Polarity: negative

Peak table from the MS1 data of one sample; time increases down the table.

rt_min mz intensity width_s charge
3.93 526.047 2.4e1 3 -
3.93 863.167 1.6e1 3 -
3.93 491.024 1.5e1 4 -
3.93 102.947 1.4e1 5 -
3.93 436.054 6.1e0 6 -
3.94 183.012 1.6e1 4 -
3.94 117.930 7.1e0 5 -
3.96 502.137 9.1e0 5 -
3.97 473.998 3.6e1 3 -
3.97 164.049 3.4e1 3 -
3.98 530.041 2.9e1 4 -
3.98 183.018 1.8e1 6 -
3.98 450.051 1.1e1 5 -
3.99 520.193 3.8e1 4 -
3.99 734.137 2.8e1 3 -
3.99 528.213 1.9e1 2 -
3.99 121.029 1.2e1 2 -
4.01 116.928 3.3e1 22 -
4.02 161.046 3.9e1 2 -
4.02 827.307 1.9e1 4 -
4.02 830.330 6.1e0 3 -
4.03 492.101 3.9e1 9 -
4.03 829.302 2.6e1 4 -
4.03 468.020 1.2e1 6 -
4.03 973.356 2.8e1 3 1
4.03 102.950 2.2e1 16 -
4.03 353.107 1.1e1 3 -
4.04 650.088 2.3e1 5 -
4.04 115.922 9.6e0 5 -
4.05 481.057 2.3e1 4 -
4.07 146.936 9.0e0 3 -
4.09 491.131 6.1e0 5 -
4.09 857.294 4.1e0 5 -
4.10 145.933 7.1e0 4 -
4.11 756.204 3.5e1 4 -
4.12 469.074 2.9e1 4 -
4.12 535.194 2.4e1 4 -
4.12 669.194 3.0e0 3 -
4.13 667.181 2.5e1 4 -
4.13 552.183 2.0e1 8 -
